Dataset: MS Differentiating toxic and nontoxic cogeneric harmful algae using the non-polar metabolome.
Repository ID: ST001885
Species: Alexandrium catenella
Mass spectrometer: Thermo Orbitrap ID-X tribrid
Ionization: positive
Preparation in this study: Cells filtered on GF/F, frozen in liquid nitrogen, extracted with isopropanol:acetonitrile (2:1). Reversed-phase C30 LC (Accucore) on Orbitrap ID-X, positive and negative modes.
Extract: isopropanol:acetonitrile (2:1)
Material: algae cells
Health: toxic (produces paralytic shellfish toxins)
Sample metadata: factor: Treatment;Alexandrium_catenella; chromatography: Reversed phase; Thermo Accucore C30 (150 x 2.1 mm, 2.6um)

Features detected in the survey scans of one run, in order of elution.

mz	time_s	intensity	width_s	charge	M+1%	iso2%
932.734	416	1.3e6	6	1	47	-
338.342	416	6.4e5	12	-	-	-
989.721	416	6.1e5	8	1	76	-
913.689	416	6.0e5	3	-	-	-
1183.892	416	5.5e5	3	-	-	-
993.831	416	5.1e5	3	-	-	-
478.389	416	3.8e6	21	1	38	-
371.316	416	1.8e6	21	-	-	-
492.405	416	1.7e6	14	1	34	-
980.770	416	7.5e5	6	1	93	-
970.807	416	6.4e5	7	-	-	-
436.342	416	6.0e5	4	-	-	-
1202.917	416	6.0e5	4	1	78	-
994.786	416	5.2e5	4	1	82	-
1192.881	417	3.9e6	3	1	71	35
968.770	417	3.6e6	3	1	65	19
931.700	417	3.1e6	6	1	49	19
889.632	417	2.4e6	4	1	79	-
905.684	417	1.5e6	7	1	60	22
780.629	417	1.0e6	5	1	63	-
860.734	417	7.9e5	4	1	78	-
279.159	417	7.7e5	14	-	-	-
1478.091	417	5.7e5	2	1	75	-
988.739	418	2.9e6	4	-	-	-
982.750	418	2.2e6	6	1	77	-
1209.908	418	9.3e5	4	1	77	-
796.646	418	7.9e5	6	1	62	-
956.734	418	7.6e5	7	-	-	-
768.672	418	7.3e5	4	1	55	-
1052.828	418	6.9e5	6	1	76	-
810.718	418	6.6e5	3	1	42	-
1010.838	418	6.4e5	5	1	87	-
972.708	418	5.5e5	3	1	77	-
361.222	418	4.8e5	7	-	-	-
553.440	418	4.7e5	4	-	-	-
965.663	418	4.4e6	4	1	68	-
1044.802	418	4.2e6	3	1	77	-
794.687	418	1.4e6	4	1	45	-
948.708	418	1.3e6	3	1	66	33
996.823	418	1.1e6	6	1	75	24
976.817	418	9.3e5	3	1	53	-
1702.306	418	6.2e5	4	-	-	-
1082.328	418	5.2e5	3	1	88	-
1828.354	418	5.1e5	3	-	-	-
916.651	418	4.4e5	5	-	-	-
1903.380	418	4.2e5	3	1	137	105
981.637	418	4.0e5	3	-	-	-
946.771	419	3.8e6	3	1	49	-
1081.308	419	3.6e6	3	1	92	64
948.787	419	2.3e6	3	1	71	-
1313.048	419	2.2e6	4	1	101	37
1016.849	419	2.2e6	4	1	78	15
925.711	419	2.0e6	4	1	58	-
1030.865	419	1.2e6	3	1	91	-
1008.765	419	1.1e6	6	1	66	-
1777.334	419	9.0e5	3	1	101	72
923.765	419	8.5e5	3	-	-	-
1271.001	419	7.9e5	4	1	90	-
940.760	419	7.8e5	4	1	41	-
891.727	419	7.6e5	3	-	-	-
1095.324	419	7.4e5	3	1	84	75
1415.117	419	6.3e5	3	1	106	43
896.677	419	5.9e5	5	1	65	-
1491.127	419	4.7e5	4	-	-	-
1078.844	419	4.3e5	4	-	-	-
962.782	419	3.8e5	6	-	-	-
1218.948	419	3.3e6	3	1	77	33
840.729	419	1.6e6	4	1	52	-
878.745	419	1.1e6	7	1	72	-
846.661	419	1.0e6	5	1	71	-
1651.288	419	7.6e5	3	1	140	71
1782.290	419	5.7e5	3	1	101	81
876.708	419	5.2e5	3	1	77	-
1656.242	419	4.6e5	2	1	133	-
884.734	420	3.1e6	8	-	-	-
868.703	420	8.3e5	3	-	-	-
930.755	420	7.6e5	4	-	-	-
852.729	420	6.6e5	7	1	65	-
900.698	420	6.2e5	6	-	-	-
855.590	420	5.9e5	3	-	-	-
1373.069	420	4.5e5	4	1	94	-
957.716	420	3.9e5	8	-	-	-
822.661	420	1.0e6	4	1	44	-
890.723	420	9.3e5	4	-	-	-
1002.776	420	4.9e5	6	-	-	-
872.676	421	2.0e6	6	1	57	14
712.588	421	1.4e6	4	1	65	-
915.705	421	1.3e6	4	1	73	-
758.630	421	1.1e6	4	1	59	-
904.760	421	1.1e6	4	-	-	-
813.658	421	7.4e5	2	-	-	-
863.616	421	6.5e5	2	-	-	-
695.561	421	5.7e5	3	-	-	-
1003.779	421	5.6e5	8	-	-	-
782.666	421	3.6e6	3	1	45	13
796.682	421	2.8e6	4	1	58	-
941.663	421	2.2e6	6	1	63	22
808.703	421	2.2e6	4	1	50	-
885.737	421	1.9e6	7	-	-	-
878.781	421	1.5e6	3	1	43	-
942.754	421	1.2e6	4	1	59	-
892.703	421	6.9e5	4	1	79	-
892.797	421	6.5e5	4	1	55	-
889.690	421	6.5e5	7	-	-	-
913.769	421	6.3e5	8	-	-	-
832.703	421	6.3e5	6	1	48	-
836.734	421	5.3e5	6	1	73	-
814.713	421	5.2e5	4	-	-	-
944.735	421	5.2e5	9	1	78	-
941.743	421	3.9e5	7	-	-	-
1479.138	421	3.8e5	4	1	101	-
1006.786	422	4.6e6	4	1	71	25
1020.801	422	2.7e6	4	1	66	30
959.732	422	1.4e6	4	1	81	-
928.739	422	1.2e6	3	1	66	-
953.764	422	8.5e5	11	-	-	-
979.779	422	4.4e5	13	-	-	-
888.699	422	3.3e6	3	1	21	-
1200.959	422	1.1e6	3	1	63	-
1024.854	422	1.0e6	3	1	59	-
924.708	422	9.1e5	4	-	-	-
966.812	422	8.5e5	4	1	48	-
996.801	422	8.5e5	3	1	93	-
902.745	422	8.3e5	10	-	-	-
859.722	422	8.0e5	4	-	-	-
1392.098	422	7.1e5	2	-	-	-
1423.133	422	6.6e5	3	1	73	-
1905.396	422	6.4e5	3	1	123	-
862.749	422	6.1e5	4	1	54	-
958.777	422	4.6e5	4	-	-	-
911.753	423	3.9e6	8	1	27	13
974.724	423	3.9e6	3	1	79	23
980.792	423	3.7e6	4	1	60	36
967.679	423	2.5e6	5	1	78	28
882.718	423	2.5e6	5	1	88	-
1606.153	423	2.1e6	3	1	98	65
898.692	423	2.0e6	4	1	76	-
991.757	423	1.7e6	4	-	-	-
1955.412	423	1.7e6	3	1	127	80
1158.818	423	1.7e6	4	1	62	-
918.718	423	1.4e6	4	1	59	-
952.797	423	1.4e6	5	1	73	25
1042.786	423	1.3e6	3	1	78	-
1931.412	423	1.2e6	3	1	134	-
918.776	423	1.2e6	3	1	39	-
903.748	423	1.0e6	6	-	-	-
943.205	423	8.9e5	4	-	-	-
996.749	423	7.5e5	4	1	86	-
886.740	423	7.3e5	6	1	51	-
988.853	423	6.9e5	3	1	55	-
843.708	423	6.1e5	4	-	-	-
985.747	423	6.0e5	4	-	-	-
1882.401	423	5.6e5	3	-	-	-
1050.870	423	4.9e5	2	1	77	-
1937.372	423	4.6e5	2	-	-	-
1038.870	423	4.6e5	4	1	95	-
1028.770	423	4.5e5	2	-	-	-
876.729	423	4.2e5	6	-	-	-
1909.419	423	4.2e5	3	-	-	-
908.734	424	3.6e6	4	1	64	-
978.812	424	2.4e6	3	1	54	29
952.760	424	1.5e6	13	-	-	-
1007.652	424	8.9e5	3	1	43	-
1339.042	424	8.4e5	3	1	103	-
992.827	424	7.8e5	6	1	87	-
1961.371	424	7.3e5	3	-	-	-
854.724	424	5.9e5	4	-	-	-
1029.773	424	4.8e5	3	-	-	-
1391.095	424	4.8e5	3	-	-	-
953.741	424	4.3e5	5	-	-	-
888.765	424	4.3e5	4	-	-	-
1321.052	424	4.0e5	3	-	-	-
1224.865	424	3.7e6	4	1	93	37
1124.833	424	3.3e6	3	1	83	33
1380.109	424	1.4e6	4	1	43	-
1829.365	424	1.1e6	3	1	104	87
1103.773	424	1.0e6	4	1	49	-
1805.365	424	8.3e5	2	1	90	-
978.776	424	7.3e5	9	-	-	-
1398.936	424	7.0e5	4	1	93	-
860.734	424	6.8e5	6	1	61	-
772.645	424	5.2e5	4	1	63	-
834.718	424	4.8e5	5	-	-	-
784.645	425	4.5e6	4	1	51	12
1250.881	425	1.0e6	3	1	77	-
841.632	425	9.7e5	6	1	77	-
822.661	425	9.2e5	3	-	-	-
458.420	425	7.2e5	17	-	-	-
868.739	425	5.2e5	4	-	-	-
1084.802	425	5.1e5	2	-	-	-
1494.155	425	5.0e5	4	-	-	-
892.739	425	3.8e5	3	-	-	-
958.807	425	1.0e6	4	1	45	-
1379.106	425	7.3e5	4	-	-	-
1399.063	425	7.1e5	5	1	100	-
1200.938	426	4.5e6	3	1	79	41
1155.327	426	2.3e6	4	1	88	73
536.577	426	1.4e6	4	1	35	-
888.729	426	9.5e5	3	1	48	-
804.672	426	8.4e5	3	-	-	-
